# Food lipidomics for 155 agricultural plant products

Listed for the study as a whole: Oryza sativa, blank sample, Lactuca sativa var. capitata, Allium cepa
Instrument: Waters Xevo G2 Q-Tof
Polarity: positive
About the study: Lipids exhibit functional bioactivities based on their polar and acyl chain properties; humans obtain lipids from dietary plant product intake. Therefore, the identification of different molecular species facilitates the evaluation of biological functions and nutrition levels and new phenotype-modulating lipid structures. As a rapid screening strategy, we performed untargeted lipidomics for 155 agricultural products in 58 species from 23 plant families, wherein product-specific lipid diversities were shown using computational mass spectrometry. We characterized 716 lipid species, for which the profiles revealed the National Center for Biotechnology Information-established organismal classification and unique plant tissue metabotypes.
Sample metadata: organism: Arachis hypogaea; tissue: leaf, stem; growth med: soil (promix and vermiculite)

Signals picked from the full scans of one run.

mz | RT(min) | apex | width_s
871.563 | 11.77 | 6.5e2 | 1
714.510 | 11.77 | 4.3e2 | 8
137.103 | 11.77 | 3.6e2 | 4
930.874 | 11.78 | 6.7e2 | 2
855.863 | 11.78 | 6.6e2 | 4
893.534 | 11.78 | 4.0e2 | 4
1063.992 | 11.78 | 3.7e2 | 2
125.104 | 11.78 | 3.5e2 | 2
169.133 | 11.79 | 9.6e2 | 12
881.858 | 11.79 | 4.2e2 | 2
129.101 | 11.79 | 4.0e2 | 3
118.084 | 11.79 | 3.7e2 | 2
190.952 | 11.79 | 1.0e3 | 2
854.875 | 11.79 | 6.6e2 | 5
151.123 | 11.79 | 4.4e2 | 4
111.088 | 11.80 | 8.9e2 | 2
338.336 | 11.80 | 4.6e2 | 2
1022.981 | 11.80 | 1.1e3 | 2
575.508 | 11.80 | 6.1e2 | 2
854.852 | 11.80 | 7.1e2 | 2
450.366 | 11.80 | 4.1e2 | 1
111.095 | 11.81 | 5.3e2 | 3
855.894 | 11.81 | 4.1e2 | 2
1022.959 | 11.82 | 7.5e2 | 3
241.195 | 11.82 | 3.7e2 | 2
167.031 | 11.82 | 4.9e2 | 2
142.126 | 11.82 | 4.8e2 | 2
992.920 | 11.82 | 4.2e2 | 2
125.108 | 11.82 | 3.8e2 | 2
113.023 | 11.83 | 6.2e2 | 1
188.960 | 11.83 | 6.2e2 | 2
855.859 | 11.83 | 5.9e2 | 2
1022.945 | 11.83 | 5.0e2 | 2
892.530 | 11.83 | 4.1e2 | 2
172.170 | 11.83 | 5.6e2 | 2
1023.984 | 11.83 | 5.2e2 | 1
871.592 | 11.83 | 4.5e2 | 3
536.443 | 11.83 | 4.4e2 | 3
190.957 | 11.84 | 8.9e2 | 6
427.378 | 11.84 | 7.9e2 | 8
171.132 | 11.84 | 3.6e2 | 1
893.554 | 11.85 | 4.3e2 | 1
147.931 | 11.85 | 1.2e3 | 10
188.957 | 11.87 | 9.6e2 | 4
167.033 | 11.87 | 4.6e2 | 2
114.094 | 11.88 | 5.9e2 | 1
129.103 | 11.88 | 4.4e2 | 3
279.159 | 11.88 | 4.0e2 | 4
156.137 | 11.88 | 4.0e2 | 3
183.146 | 11.89 | 3.3e2 | 2
690.505 | 11.89 | 7.0e2 | 8
872.565 | 11.89 | 4.3e2 | 3
338.350 | 11.89 | 4.0e2 | 1
970.928 | 11.90 | 1.2e3 | 2
895.556 | 11.90 | 3.8e2 | 3
971.925 | 11.91 | 1.2e3 | 2
125.106 | 11.91 | 5.4e2 | 3
871.556 | 11.91 | 4.0e2 | 2
716.511 | 11.91 | 3.3e2 | 2
149.931 | 11.91 | 1.2e3 | 7
409.387 | 11.91 | 3.4e2 | 2
993.998 | 11.91 | 3.3e2 | 1
183.151 | 11.92 | 4.2e2 | 6
1012.980 | 11.93 | 5.6e2 | 2
188.958 | 11.93 | 8.1e2 | 4
338.341 | 11.93 | 5.1e2 | 3
207.158 | 11.93 | 3.8e2 | 3
142.123 | 11.93 | 3.4e2 | 2
171.151 | 11.94 | 9.0e2 | 5
893.544 | 11.94 | 3.3e2 | 8
972.953 | 11.94 | 6.2e2 | 3
139.119 | 11.94 | 4.2e2 | 4
169.136 | 11.94 | 9.1e2 | 2
301.215 | 11.95 | 8.6e2 | 3
171.147 | 11.95 | 4.4e2 | 6
1011.937 | 11.95 | 3.5e2 | 3
392.287 | 11.95 | 5.8e2 | 2
125.106 | 11.96 | 6.5e2 | 3
971.931 | 11.96 | 1.9e3 | 3
690.502 | 11.97 | 8.0e2 | 2
149.020 | 11.98 | 1.0e3 | 3
920.905 | 11.98 | 4.5e2 | 4
129.102 | 11.99 | 4.9e2 | 4
279.160 | 11.99 | 4.3e2 | 4
207.155 | 11.99 | 3.9e2 | 3
139.123 | 11.99 | 3.4e2 | 4
1012.960 | 11.99 | 4.6e2 | 7
691.493 | 11.99 | 4.1e2 | 2
1059.790 | 11.99 | 3.6e2 | 3
972.928 | 11.99 | 5.7e2 | 4
207.165 | 11.99 | 3.9e2 | 3
171.136 | 12.00 | 4.1e2 | 2
409.382 | 12.00 | 8.6e2 | 3
149.931 | 12.01 | 1.4e3 | 8
436.345 | 12.01 | 4.4e2 | 2
427.380 | 12.02 | 6.4e2 | 2
114.090 | 12.02 | 5.9e2 | 1
410.379 | 12.02 | 5.3e2 | 3
167.034 | 12.02 | 4.3e2 | 5
169.141 | 12.02 | 3.2e2 | 2
871.567 | 12.03 | 6.5e2 | 5
171.145 | 12.03 | 4.9e2 | 2
392.289 | 12.03 | 4.2e2 | 3
451.360 | 12.04 | 4.4e2 | 2
183.145 | 12.04 | 3.9e2 | 2
151.117 | 12.04 | 3.4e2 | 2
188.959 | 12.05 | 1.0e3 | 4
403.235 | 12.05 | 3.5e2 | 2
794.792 | 12.06 | 3.6e2 | 2
410.384 | 12.06 | 7.2e2 | 4
409.380 | 12.07 | 1.3e3 | 3
171.151 | 12.07 | 6.4e2 | 7
970.910 | 12.07 | 5.4e2 | 2
128.106 | 12.07 | 4.2e2 | 5
219.173 | 12.07 | 4.0e2 | 3
114.094 | 12.07 | 6.9e2 | 1
871.568 | 12.08 | 4.7e2 | 5
169.134 | 12.08 | 9.1e2 | 5
1046.007 | 12.08 | 3.6e2 | 2
1011.967 | 12.08 | 3.3e2 | 2
794.767 | 12.10 | 7.0e2 | 3
872.565 | 12.10 | 6.8e2 | 2
392.283 | 12.10 | 6.7e2 | 2
714.503 | 12.10 | 3.9e2 | 2
409.385 | 12.11 | 1.5e3 | 10
695.451 | 12.11 | 4.4e2 | 2
392.292 | 12.11 | 4.0e2 | 1
944.897 | 12.11 | 3.8e2 | 2
142.123 | 12.11 | 3.4e2 | 1
114.089 | 12.12 | 4.9e2 | 2
794.788 | 12.13 | 4.2e2 | 3
427.383 | 12.13 | 6.7e2 | 3
690.503 | 12.13 | 5.1e2 | 1
190.951 | 12.14 | 6.4e2 | 2
129.101 | 12.14 | 5.9e2 | 2
183.147 | 12.14 | 4.3e2 | 3
151.124 | 12.15 | 3.9e2 | 5
871.585 | 12.15 | 4.4e2 | 2
170.132 | 12.16 | 1.3e3 | 1
410.385 | 12.16 | 8.6e2 | 2
836.790 | 12.16 | 4.7e2 | 2
219.175 | 12.16 | 4.0e2 | 2
169.136 | 12.16 | 9.5e2 | 5
338.337 | 12.16 | 3.7e2 | 5
128.108 | 12.17 | 3.8e2 | 3
188.963 | 12.17 | 7.6e2 | 1
171.149 | 12.18 | 6.3e2 | 4
207.156 | 12.18 | 4.1e2 | 5
1010.972 | 12.18 | 5.5e2 | 2
392.284 | 12.19 | 5.7e2 | 2
690.513 | 12.19 | 5.1e2 | 2
872.582 | 12.19 | 4.3e2 | 3
195.117 | 12.19 | 4.2e2 | 1
170.128 | 12.19 | 1.1e3 | 2
483.490 | 12.20 | 4.5e2 | 2
114.093 | 12.20 | 4.7e2 | 1
391.285 | 12.21 | 1.8e3 | 6
893.539 | 12.21 | 3.3e2 | 6
870.906 | 12.21 | 3.4e2 | 2
188.959 | 12.21 | 8.0e2 | 7
869.871 | 12.21 | 8.0e2 | 2
128.105 | 12.21 | 5.3e2 | 4
871.564 | 12.22 | 5.8e2 | 3
1010.971 | 12.22 | 6.5e2 | 2
796.738 | 12.22 | 4.6e2 | 2
151.124 | 12.23 | 5.3e2 | 2
279.162 | 12.23 | 4.9e2 | 2
167.034 | 12.23 | 3.6e2 | 3
170.129 | 12.24 | 1.4e3 | 8
338.333 | 12.24 | 4.3e2 | 2
1011.970 | 12.25 | 4.9e2 | 2
111.091 | 12.26 | 1.2e3 | 14
392.298 | 12.26 | 3.8e2 | 2
125.111 | 12.27 | 4.5e2 | 2
199.174 | 12.27 | 3.7e2 | 1
871.579 | 12.27 | 5.6e2 | 5
147.929 | 12.28 | 1.1e3 | 5
171.145 | 12.28 | 7.0e2 | 2
427.382 | 12.28 | 5.5e2 | 2
409.370 | 12.29 | 7.3e2 | 1
129.100 | 12.29 | 6.0e2 | 4
714.511 | 12.29 | 4.2e2 | 2
183.146 | 12.29 | 4.1e2 | 2
199.167 | 12.29 | 3.4e2 | 2
251.192 | 12.30 | 3.5e2 | 2
139.122 | 12.31 | 4.5e2 | 14
149.024 | 12.31 | 1.6e3 | 4
301.214 | 12.31 | 5.5e2 | 6
167.035 | 12.32 | 6.2e2 | 2
894.547 | 12.32 | 3.8e2 | 1
171.155 | 12.32 | 3.7e2 | 2
450.351 | 12.32 | 4.6e2 | 2
151.127 | 12.32 | 4.0e2 | 2
188.958 | 12.32 | 8.7e2 | 7
760.581 | 12.32 | 5.7e2 | 1
536.437 | 12.33 | 3.8e2 | 3
984.976 | 12.33 | 3.8e2 | 3
690.514 | 12.33 | 7.5e2 | 5
695.456 | 12.33 | 3.3e2 | 2
1245.054 | 12.34 | 3.5e2 | 2
